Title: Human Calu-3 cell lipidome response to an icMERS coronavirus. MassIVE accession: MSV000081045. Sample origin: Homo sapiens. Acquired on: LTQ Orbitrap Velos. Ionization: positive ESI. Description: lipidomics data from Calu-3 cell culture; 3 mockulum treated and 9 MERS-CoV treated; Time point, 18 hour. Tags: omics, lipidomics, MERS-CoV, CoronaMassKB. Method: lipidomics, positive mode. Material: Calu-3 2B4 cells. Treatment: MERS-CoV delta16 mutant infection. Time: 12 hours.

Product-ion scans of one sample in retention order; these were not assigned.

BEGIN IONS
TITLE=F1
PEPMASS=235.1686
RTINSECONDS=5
217.1146 100
178.9940 89
218.0819 44
193.0884 31
188.9915 25
208.1109 24
160.9509 20
159.1179 20
190.7954 20
207.2558 20
132.9110 19
104.9465 18
118.8850 18
175.0775 17
176.9070 16
101.9347 14
181.0704 14
120.8943 13
END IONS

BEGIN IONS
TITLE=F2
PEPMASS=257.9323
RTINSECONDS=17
241.2108 100
240.1856 86
217.0327 28
239.2911 28
145.0668 27
170.1385 27
142.0401 26
211.2363 24
102.0379 13
100.1341 12
228.2379 12
199.0535 11
225.0765 10
197.8803 10
182.1312 10
108.1364 10
143.1612 10
103.0927 10
END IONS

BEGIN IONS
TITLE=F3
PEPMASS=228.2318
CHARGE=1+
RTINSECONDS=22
210.0401 100
211.1306 47
150.1059 40
147.1199 19
121.0436 16
165.0126 15
128.0438 13
87.9217 13
208.2275 9
95.0430 9
168.1564 8
97.9503 8
135.9506 7
200.1982 6
192.9674 6
191.8696 5
109.0341 5
194.0453 5
END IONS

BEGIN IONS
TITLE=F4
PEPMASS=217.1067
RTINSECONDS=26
155.1162 100
199.1138 86
172.9869 47
174.9877 33
175.9477 31
157.0478 22
147.1185 14
111.0768 11
143.0171 11
193.0918 8
83.1200 7
125.0103 6
158.0403 3
END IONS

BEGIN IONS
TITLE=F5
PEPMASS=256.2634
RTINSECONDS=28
239.1461 100
238.2048 78
197.0677 65
215.0785 52
211.1545 45
211.8612 36
228.0942 31
178.0725 26
199.1720 26
124.0706 25
196.1827 24
99.0993 18
215.8526 18
115.9835 16
158.1908 16
155.1348 15
183.0409 14
156.1892 14
END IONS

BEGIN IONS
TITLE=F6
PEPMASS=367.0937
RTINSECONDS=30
309.0004 100
340.0884 34
349.4307 23
307.1062 15
310.2616 10
346.1628 9
303.9289 8
321.3033 8
240.1579 8
289.2321 8
265.1857 8
220.0404 6
175.0138 6
325.8200 5
278.0912 5
181.0468 5
203.1452 5
229.1785 5
END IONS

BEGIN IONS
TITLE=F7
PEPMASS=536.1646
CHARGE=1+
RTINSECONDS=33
281.0514 100
299.0622 70
149.0452 48
415.0374 45
344.9778 21
341.0170 14
147.0660 13
221.0842 13
359.0310 12
326.9661 12
223.0644 10
400.9474 6
450.4930 5
508.0228 5
334.0533 5
116.8902 4
END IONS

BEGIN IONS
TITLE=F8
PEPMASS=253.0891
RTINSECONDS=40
235.1474 100
193.1525 27
197.0022 22
195.0032 19
217.2074 17
207.0844 14
95.0053 14
210.9980 13
174.9912 11
169.1211 9
199.1151 8
150.9649 7
212.1117 6
155.1924 5
108.9946 5
194.0333 5
236.0978 5
182.9016 5
END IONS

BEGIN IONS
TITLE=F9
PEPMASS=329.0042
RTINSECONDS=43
252.9188 100
251.0410 48
311.2938 18
174.9281 13
176.8891 10
268.1319 8
268.9506 8
98.8965 6
284.8738 5
244.8759 5
293.2124 5
288.0230 4
228.9552 4
310.0846 3
131.0464 3
123.1158 3
181.9742 3
153.1082 3
END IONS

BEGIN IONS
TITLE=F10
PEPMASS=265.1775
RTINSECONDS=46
247.2856 100
207.2351 25
224.0561 16
229.2709 14
139.1817 12
95.0782 10
152.9436 10
149.1143 10
177.1066 10
163.2015 9
180.9423 9
135.0564 8
204.2433 8
155.0897 7
187.1901 6
123.0096 6
248.1801 6
70.9917 6
END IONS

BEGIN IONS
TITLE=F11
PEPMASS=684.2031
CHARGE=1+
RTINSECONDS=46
429.1523 100
355.1561 21
341.0661 17
599.0746 9
640.1241 7
425.2282 6
641.8797 4
285.2271 4
267.0456 4
667.2183 4
572.9739 3
625.2446 3
665.7223 3
611.0253 3
221.1377 3
602.6937 2
670.3564 2
662.4100 2
END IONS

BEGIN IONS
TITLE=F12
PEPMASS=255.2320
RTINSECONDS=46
237.2089 100
219.1943 36
195.0139 24
209.1470 17
213.1011 15
71.1042 11
228.2871 10
113.1138 7
184.7921 7
191.2006 7
173.0916 7
211.0474 6
131.1749 5
137.1655 5
171.0196 5
181.1133 5
109.0810 4
227.1655 4
END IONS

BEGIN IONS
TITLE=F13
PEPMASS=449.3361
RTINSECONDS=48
430.9133 100
433.1250 71
383.1761 54
405.0455 51
389.0648 50
423.2009 46
404.2889 39
308.3098 38
377.4484 35
381.9084 28
432.2840 27
374.9553 27
329.2166 25
391.3516 22
363.9206 20
211.2616 17
421.8803 16
365.0446 16
END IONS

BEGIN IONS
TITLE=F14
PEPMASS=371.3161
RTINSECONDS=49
259.2286 100
128.9786 67
147.0262 50
241.1073 40
352.8760 17
311.9775 16
355.1877 16
350.6512 15
353.7840 15
328.9458 12
327.0174 11
111.0525 9
361.9459 8
329.9280 8
272.2034 8
268.1626 8
357.3693 8
299.0713 7
END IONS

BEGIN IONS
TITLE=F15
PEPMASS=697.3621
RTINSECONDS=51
678.9385 100
679.8446 96
680.5554 43
597.3111 35
467.2883 32
305.3152 27
609.0240 27
687.2609 23
512.3875 22
652.9158 22
515.7043 21
612.0865 20
465.3534 19
311.3424 17
473.0317 16
431.3006 15
601.3972 13
575.0144 13
END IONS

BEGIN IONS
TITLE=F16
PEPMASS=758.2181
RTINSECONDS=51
281.0835 100
503.1136 96
429.0586 72
415.0349 29
299.0110 27
740.7033 27
355.1355 21
341.0646 20
732.2185 19
722.5002 17
265.1342 17
716.0368 17
643.9626 15
685.4935 13
674.2413 13
582.1158 12
742.0896 12
366.3171 11
END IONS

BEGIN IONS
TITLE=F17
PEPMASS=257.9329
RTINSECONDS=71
257.9330 100
105.0460 35
148.8278 32
238.9935 32
115.9867 31
225.2050 28
END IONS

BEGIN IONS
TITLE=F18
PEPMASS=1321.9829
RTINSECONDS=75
1015.7232 100
1177.7231 87
1278.6481 81
608.4030 39
END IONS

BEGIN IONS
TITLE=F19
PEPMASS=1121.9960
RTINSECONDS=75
1017.8115 100
721.3044 98
975.8054 65
1104.5446 56
840.2679 39
END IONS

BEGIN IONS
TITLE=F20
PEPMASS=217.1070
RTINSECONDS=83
173.1432 100
176.0061 76
154.9851 65
199.1335 63
157.0997 20
111.0461 16
143.1030 10
134.0279 10
129.0762 8
161.0412 7
159.0457 6
114.0115 6
194.1987 4
135.0992 4
83.0724 3
89.0043 3
115.1035 3
81.0896 2
END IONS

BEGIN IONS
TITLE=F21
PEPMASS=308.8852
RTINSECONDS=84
291.2167 100
273.2054 32
292.2369 22
248.2126 20
117.0377 18
206.0038 17
251.2057 16
139.0287 12
249.0562 11
222.7955 11
264.1596 10
192.1925 10
226.8865 6
164.0895 6
166.1752 6
203.1695 5
219.9601 5
185.0588 5
END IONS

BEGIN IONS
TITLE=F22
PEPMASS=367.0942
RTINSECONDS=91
308.9697 100
349.0290 48
340.0994 34
349.8934 17
340.9957 11
313.2878 9
307.2295 8
127.0022 7
347.6828 6
310.9550 6
325.1087 5
325.9318 5
125.1074 5
295.1680 5
289.1393 4
323.0032 4
297.2802 4
241.2059 3
END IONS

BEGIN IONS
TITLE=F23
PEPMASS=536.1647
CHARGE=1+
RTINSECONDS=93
281.0515 100
299.0622 74
415.0367 43
149.0448 35
359.0295 14
147.0657 12
221.0838 12
344.9795 10
341.0172 9
326.9644 8
223.0643 6
128.9543 6
418.7541 6
209.1004 5
522.2526 5
91.1088 5
93.0100 5
391.6530 5
END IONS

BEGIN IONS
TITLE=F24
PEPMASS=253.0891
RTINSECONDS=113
235.1913 100
195.0908 25
217.1631 16
174.9578 14
193.1263 14
139.1202 12
211.1009 12
207.1867 10
151.0405 10
177.0862 9
58.9979 9
234.2931 8
197.0817 7
156.9935 7
168.9928 3
241.0809 3
179.1484 3
155.0942 3
END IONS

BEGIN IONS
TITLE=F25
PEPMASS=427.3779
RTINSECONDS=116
269.1646 100
315.2551 19
128.9779 19
287.2002 16
185.1337 14
110.9942 8
409.3204 7
141.1493 7
203.0589 6
368.0765 5
329.0084 5
410.1447 4
297.2064 4
382.9747 4
339.3167 3
391.2491 3
342.0617 3
101.1194 2
END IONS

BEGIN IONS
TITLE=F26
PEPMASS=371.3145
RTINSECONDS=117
259.2238 100
128.9727 32
147.0161 30
241.1389 24
353.3588 18
329.2007 13
355.2734 9
111.1263 8
326.3236 6
220.9735 6
354.2481 6
269.1639 5
284.9513 3
231.0691 3
229.1915 3
286.7766 3
327.0761 3
329.9537 3
END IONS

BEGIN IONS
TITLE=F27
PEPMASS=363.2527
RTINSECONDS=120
247.1418 100
344.9678 47
346.2341 21
304.0782 18
305.1414 18
264.9877 17
331.8548 15
303.1187 15
328.0318 14
277.9329 14
159.2026 12
149.0028 11
203.0283 9
129.0162 8
353.7362 8
321.0912 7
322.8102 7
336.9857 7
END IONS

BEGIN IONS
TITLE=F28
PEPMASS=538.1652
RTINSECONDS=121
521.1256 100
505.1667 50
283.0258 30
519.7261 10
281.1957 7
517.8393 6
477.4688 5
366.2507 4
208.0582 4
461.9536 3
399.1370 3
503.4227 3
267.9243 3
438.1458 3
422.1039 2
494.0741 2
149.0680 2
433.3745 2
END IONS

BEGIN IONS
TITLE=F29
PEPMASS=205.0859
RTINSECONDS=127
163.9777 100
187.2362 17
149.0860 16
109.1363 11
111.0493 10
188.1694 10
177.0769 9
148.0410 6
182.1483 3
END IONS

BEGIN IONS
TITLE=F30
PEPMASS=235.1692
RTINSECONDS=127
179.1472 100
177.1013 67
128.9660 60
193.0478 40
123.1535 27
137.1242 23
101.0520 17
147.1403 16
218.0446 15
189.0201 10
153.0718 6
END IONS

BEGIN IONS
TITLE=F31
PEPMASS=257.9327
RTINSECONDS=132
257.9338 100
107.9705 31
92.8945 26
106.1228 25
209.1129 24
END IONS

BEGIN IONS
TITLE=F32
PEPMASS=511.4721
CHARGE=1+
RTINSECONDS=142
502.7779 100
311.3071 68
493.3916 50
423.1325 20
501.9148 18
429.2424 17
494.1318 16
471.0910 15
485.1935 15
451.0856 15
465.2727 13
469.0753 13
439.5226 12
452.1972 12
153.1508 11
315.3906 10
413.4445 9
466.8340 9
END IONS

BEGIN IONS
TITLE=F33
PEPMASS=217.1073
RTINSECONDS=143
155.1151 100
199.1859 86
173.0609 65
175.9937 46
174.0296 19
157.9831 18
157.0950 12
113.9937 10
129.0764 9
183.1346 9
135.0796 8
109.1156 7
111.0442 6
171.0783 6
185.2385 6
63.0113 5
179.1036 5
114.9943 5
END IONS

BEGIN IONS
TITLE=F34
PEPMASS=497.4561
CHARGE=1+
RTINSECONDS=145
479.1793 100
436.9205 57
453.0486 55
399.9960 27
456.8839 17
454.1965 16
420.1317 14
480.2054 14
399.1157 13
439.8963 13
434.0593 11
253.1979 11
412.8672 11
311.3364 10
388.0634 10
415.4671 10
451.9305 10
300.8649 9
END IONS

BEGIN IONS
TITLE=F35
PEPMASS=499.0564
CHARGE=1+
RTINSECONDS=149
480.8311 100
482.2444 53
439.0375 45
401.0841 38
448.4647 32
193.1702 24
339.0912 20
128.8811 18
307.2050 17
443.2340 17
442.0174 15
402.8363 15
437.4701 15
379.2639 14
194.1671 14
265.0926 13
172.1008 13
441.0782 12
END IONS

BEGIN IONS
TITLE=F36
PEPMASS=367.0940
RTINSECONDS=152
309.0728 100
340.0654 28
349.2766 27
350.2217 26
282.0053 6
117.0783 6
175.1277 5
285.0760 4
238.9212 4
111.0854 3
323.1676 3
253.9308 3
97.0381 3
81.0395 3
235.2538 3
179.0284 3
321.3322 3
330.7775 3
END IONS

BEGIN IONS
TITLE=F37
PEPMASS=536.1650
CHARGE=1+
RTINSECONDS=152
281.0515 100
299.0618 67
415.0365 53
149.0452 41
221.0839 15
326.9644 15
341.0188 15
147.0649 13
344.9767 13
359.0310 11
280.0012 8
141.9233 6
172.1306 6
277.3190 5
489.9078 5
108.0867 5
219.9181 5
157.8697 5
END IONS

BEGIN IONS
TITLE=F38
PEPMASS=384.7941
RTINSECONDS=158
367.3254 100
286.9175 96
309.3087 22
227.2191 22
195.1337 18
284.9581 16
327.1624 15
298.9695 13
134.1135 12
131.0942 12
169.0941 11
368.1281 10
149.0388 9
175.1736 9
267.0231 9
283.3350 8
247.2644 7
304.8724 7
END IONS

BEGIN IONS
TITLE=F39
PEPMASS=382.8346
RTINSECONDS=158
284.8630 100
364.8134 48
247.2862 14
229.0505 12
339.0103 11
320.1516 9
342.0937 8
284.1725 7
374.4132 7
289.1771 6
177.1581 6
337.2245 5
303.2365 5
174.0388 4
307.2300 4
150.1109 4
354.2276 3
225.2293 3
END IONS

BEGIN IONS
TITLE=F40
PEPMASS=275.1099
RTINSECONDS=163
258.1295 100
257.2162 76
247.1879 32
163.1998 29
239.9942 28
146.0862 23
177.1363 15
154.1398 14
212.1093 12
219.2282 10
214.7912 8
217.0444 7
241.0267 7
186.1059 6
169.1546 6
114.1188 6
142.0945 6
171.1813 5
END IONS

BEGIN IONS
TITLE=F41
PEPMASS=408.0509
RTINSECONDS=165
305.1945 100
399.3107 82
304.2353 31
390.4594 25
391.4280 14
306.1891 12
389.2871 12
323.2717 4
322.2256 2
213.2297 2
346.7292 2
376.2664 2
239.2054 2
360.1759 2
351.3050 1
372.3535 1
379.3383 1
363.4006 1
END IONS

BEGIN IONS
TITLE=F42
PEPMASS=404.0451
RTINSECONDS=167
404.0453 100
356.0243 26
347.1406 7
374.0344 6
386.0333 5
291.0777 4
357.0263 4
330.0090 4
375.0374 2
348.1429 2
318.0128 2
99.0434 1
138.0917 1
386.8600 1
265.8146 1
386.2600 1
250.9179 1
237.9780 1
END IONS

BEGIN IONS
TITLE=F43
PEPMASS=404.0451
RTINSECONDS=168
386.3129 100
387.3315 36
347.2724 27
369.3215 22
395.1311 20
395.8212 19
385.2865 18
341.3477 15
340.7040 12
359.3813 11
326.2245 10
346.3442 9
302.3542 9
342.2011 8
307.0347 8
289.9770 8
348.1815 8
315.2190 7
END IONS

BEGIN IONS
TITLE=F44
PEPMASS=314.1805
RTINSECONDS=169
297.1420 100
296.1353 39
279.1521 13
269.1691 6
268.1911 5
278.1940 4
239.2621 3
207.1159 3
195.1256 3
254.2966 3
272.2460 3
270.2228 2
184.1152 2
298.0261 2
137.1565 2
299.2161 2
251.1040 2
264.2045 2
END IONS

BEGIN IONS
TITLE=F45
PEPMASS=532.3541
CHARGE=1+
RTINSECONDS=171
375.1726 100
431.2348 87
487.2979 33
532.3556 5
319.1098 5
END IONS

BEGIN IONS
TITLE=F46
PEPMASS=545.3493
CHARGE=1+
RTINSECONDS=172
527.5695 100
528.4436 44
536.8444 21
488.3992 18
505.7857 17
501.3436 12
510.6664 11
479.9805 10
535.8935 10
382.8542 9
486.5326 8
482.4560 8
483.9021 8
395.3535 8
133.0497 7
399.4602 7
439.3289 7
351.2851 7
END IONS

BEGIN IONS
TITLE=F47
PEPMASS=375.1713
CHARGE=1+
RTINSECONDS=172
263.0471 100
319.1097 92
375.1728 21
END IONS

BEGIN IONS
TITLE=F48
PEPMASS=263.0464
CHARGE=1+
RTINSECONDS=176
245.1466 100
244.1058 32
203.1388 18
217.1545 18
245.9914 13
235.1283 11
204.9778 10
220.1335 9
216.1541 9
199.1420 8
207.0991 8
189.1497 7
201.1155 7
163.0689 7
227.0905 6
127.0535 6
133.0084 6
161.1041 5
END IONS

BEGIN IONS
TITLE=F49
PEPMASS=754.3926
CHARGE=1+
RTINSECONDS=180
267.9898 100
737.4711 78
719.4303 27
736.4900 25
481.4946 9
509.5543 9
701.3041 8
523.4363 5
733.9977 5
728.0297 4
696.4841 4
687.5143 4
709.7891 4
495.5460 4
670.9146 3
644.6901 3
392.3839 3
449.1729 3
END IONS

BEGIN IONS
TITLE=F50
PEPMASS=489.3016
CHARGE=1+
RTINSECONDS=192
433.2541 100
432.3033 33
377.1811 19
376.1603 11
480.7808 6
431.3802 4
471.3486 4
472.3448 3
444.3148 2
375.1882 2
415.2507 1
481.4025 1
END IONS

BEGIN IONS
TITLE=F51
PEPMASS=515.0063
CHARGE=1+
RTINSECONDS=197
186.9955 100
268.9988 54
104.9922 33
END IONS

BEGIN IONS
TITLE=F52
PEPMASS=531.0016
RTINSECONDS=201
472.9968 100
487.0648 41
443.3698 6
486.4021 6
457.2133 5
513.4679 5
311.1651 5
512.6982 4
299.1380 4
187.1046 4
337.3604 4
449.2934 4
341.2349 4
391.0529 3
499.2297 3
275.2881 3
504.7162 3
471.3089 3
END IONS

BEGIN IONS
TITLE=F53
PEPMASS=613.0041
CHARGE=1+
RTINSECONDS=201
531.3381 100
554.9448 22
595.3971 17
357.1751 14
356.1247 12
569.1690 11
358.0931 10
493.3534 7
542.6240 7
283.0742 6
583.5536 6
223.1699 6
575.0067 5
553.3334 4
481.4474 4
588.0840 4
395.4095 4
237.2168 4
END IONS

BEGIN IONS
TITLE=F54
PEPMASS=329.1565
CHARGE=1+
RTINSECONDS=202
255.1112 100
136.9873 31
197.0408 28
195.0929 27
183.0753 24
181.0341 20
252.9929 18
123.0208 15
251.0695 13
312.2703 10
271.2127 9
311.3040 8
284.1844 6
174.9903 4
246.9977 4
237.1978 4
269.3056 4
239.0908 4
END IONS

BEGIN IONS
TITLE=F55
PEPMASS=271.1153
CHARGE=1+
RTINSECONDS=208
271.1145 100
128.9537 100
197.0789 95
123.0416 25
140.1433 18
186.9129 15
137.0573 14
230.8606 9
100.0006 6
154.0576 6
100.8908 5
END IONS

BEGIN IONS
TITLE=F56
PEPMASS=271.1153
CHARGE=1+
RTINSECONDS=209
197.0807 100
137.1098 31
253.2761 26
125.0548 23
140.1826 16
254.1815 15
227.1643 13
229.2116 12
165.1379 10
113.0152 10
81.0900 8
96.0290 8
135.0233 8
225.0628 8
215.2161 7
213.1691 6
139.0595 6
251.1672 6
END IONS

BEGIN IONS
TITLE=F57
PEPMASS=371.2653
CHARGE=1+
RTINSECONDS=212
355.1092 100
259.2169 94
171.1328 80
129.0147 30
241.2305 29
147.0463 25
353.2233 25
327.2381 16
283.2124 14
133.1252 11
111.0927 10
177.0994 9
362.7372 5
89.0487 5
301.2833 5
128.1335 5
278.1765 5
297.2672 4
END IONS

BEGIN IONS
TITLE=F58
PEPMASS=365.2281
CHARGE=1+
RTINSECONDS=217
347.1086 100
329.2909 44
253.0373 34
291.2152 24
137.0071 21
225.1746 18
292.8530 14
203.0101 14
347.8598 11
339.1353 10
231.1311 10
305.2962 10
289.0978 10
340.2589 10
283.0359 8
309.2852 7
323.2714 7
300.2159 6
END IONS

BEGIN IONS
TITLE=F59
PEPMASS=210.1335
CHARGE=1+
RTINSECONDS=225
106.0116 100
192.0617 94
118.0311 42
102.9701 18
193.1364 15
88.0931 9
177.2205 8
104.0828 8
89.0808 6
191.1969 6
174.0973 6
133.0650 5
166.0464 5
178.0447 4
147.0889 4
124.1509 4
180.0714 4
165.1091 3
END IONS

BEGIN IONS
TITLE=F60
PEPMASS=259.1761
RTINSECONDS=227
59.0434 100
241.2658 25
227.2315 14
201.2426 9
242.2411 9
213.1892 6
200.1407 5
100.0476 4
161.1486 4
223.2116 3
212.2438 3
141.0933 3
186.0703 3
231.2263 3
177.1789 3
205.1665 3
183.1968 3
155.0478 2
END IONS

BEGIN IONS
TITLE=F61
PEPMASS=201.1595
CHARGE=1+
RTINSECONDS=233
74.0273 100
138.0633 63
156.0578 50
171.0641 39
168.0693 31
183.0936 21
123.0543 16
184.1828 13
58.0508 11
153.1385 11
102.0350 9
173.1781 7
111.1022 6
145.1436 4
112.0798 3
100.0586 3
182.1704 3
139.0641 2
END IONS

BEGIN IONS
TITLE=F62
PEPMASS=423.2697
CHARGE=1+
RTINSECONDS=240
414.9999 100
405.1782 65
365.3445 55
363.3440 30
283.1765 20
347.2410 19
406.0872 18
338.1450 13
380.8583 11
123.1012 11
313.1833 11
265.3057 9
281.1050 9
157.1396 9
223.1710 8
285.3362 8
381.7761 8
240.1603 8
END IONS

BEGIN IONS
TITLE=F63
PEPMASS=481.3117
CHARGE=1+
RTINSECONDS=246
472.9171 100
464.4553 64
369.2125 12
405.2569 9
463.2043 9
387.2955 9
157.0059 9
423.4096 7
353.2769 4
123.0096 3
98.9923 2
422.6877 2
437.3124 2
354.9471 2
407.2701 2
341.1761 1
322.9583 1
180.8926 1
END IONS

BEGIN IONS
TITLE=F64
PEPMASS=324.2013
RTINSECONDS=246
140.1430 100
306.2035 45
112.0792 38
308.3035 38
320.7534 36
110.0247 32
187.7808 31
END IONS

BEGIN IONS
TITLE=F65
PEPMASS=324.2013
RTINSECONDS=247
306.3335 100
307.2457 76
289.3057 38
288.2436 16
140.1742 16
266.1645 15
278.2922 13
240.2337 12
271.2496 11
251.2264 9
267.2537 9
315.7915 8
247.1870 8
195.2208 8
171.1696 8
209.1207 8
141.1867 7
223.1501 7
END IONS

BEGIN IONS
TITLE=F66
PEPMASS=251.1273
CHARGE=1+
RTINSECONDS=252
251.1260 100
233.1174 94
205.1225 62
149.0599 36
193.0837 20
123.0805 14
191.1432 4
233.1508 4
147.1166 3
167.1069 3
187.1481 3
125.0601 3
209.1180 3
113.0598 3
159.1169 3
191.1071 3
163.1105 2
193.1228 2
END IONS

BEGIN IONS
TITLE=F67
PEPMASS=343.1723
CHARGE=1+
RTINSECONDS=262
255.1062 100
269.1343 23
195.0461 22
181.0338 18
197.0475 17
122.9972 15
137.0705 11
211.0964 11
325.2792 9
183.0855 6
283.2162 6
237.0885 5
138.9967 4
243.0815 4
326.1369 3
297.1946 3
138.0565 2
240.2079 2
END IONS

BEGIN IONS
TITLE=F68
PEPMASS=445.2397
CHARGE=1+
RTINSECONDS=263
371.2538 100
195.0259 56
313.2193 56
253.0787 51
385.2580 49
429.1418 28
181.1125 26
311.2075 21
239.0558 12
255.1395 12
237.1194 11
137.0150 10
428.4303 10
183.1129 9
427.2290 9
197.0514 7
367.2362 7
123.0130 6
END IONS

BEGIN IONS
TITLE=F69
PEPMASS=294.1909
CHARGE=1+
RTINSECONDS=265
277.1822 100
276.2075 59
236.1765 47
259.3157 18
170.0252 16
231.2234 10
123.0715 8
249.2369 6
184.1238 5
196.0885 5
99.1175 5
237.2006 5
241.2038 4
220.0358 4
101.0043 4
213.2221 4
112.9569 4
179.1452 3
END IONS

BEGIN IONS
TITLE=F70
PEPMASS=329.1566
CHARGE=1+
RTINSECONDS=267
255.1426 100
197.1041 70
183.0688 23
269.1803 20
137.0344 19
181.0622 18
195.0829 18
139.0232 11
122.9866 11
311.1888 8
211.1472 7
255.7464 5
253.0336 5
239.1483 4
138.0451 4
251.0655 4
237.0874 3
165.0031 3
END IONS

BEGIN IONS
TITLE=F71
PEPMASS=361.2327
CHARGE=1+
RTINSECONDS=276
343.2572 100
325.2146 47
344.1632 45
298.2039 40
326.2971 40
210.1181 20
317.1842 16
259.2617 15
192.1960 13
91.0956 13
240.1071 12
287.2937 11
345.1248 11
193.0757 10
142.9740 9
233.1473 9
220.1798 8
174.0204 8
END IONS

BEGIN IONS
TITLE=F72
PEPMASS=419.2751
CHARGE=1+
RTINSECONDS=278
401.2479 100
275.1064 57
127.0562 47
293.2373 40
410.9591 30
374.1664 25
334.2287 23
335.2802 22
359.2784 15
402.2993 13
403.3079 13
387.2316 13
361.3218 13
371.2085 12
85.0471 12
128.0725 11
384.4120 11
292.2613 11
END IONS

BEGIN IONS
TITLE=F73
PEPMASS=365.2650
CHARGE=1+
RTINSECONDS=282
174.1486 100
307.1521 80
320.1962 41
193.0826 24
347.1820 24
277.1783 24
128.9537 21
277.1432 20
365.2630 19
99.0437 16
97.0545 16
255.2229 14
203.0527 14
191.0929 13
257.1998 13
END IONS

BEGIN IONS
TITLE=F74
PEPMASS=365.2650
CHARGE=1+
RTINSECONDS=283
347.2436 100
320.2676 70
307.1994 37
305.2625 33
348.3781 31
277.1444 24
291.1140 21
262.7832 20
174.2089 16
329.3517 16
259.0755 14
251.2332 14
267.2048 13
208.1937 10
309.3664 10
319.3157 9
330.2897 9
209.2644 9
END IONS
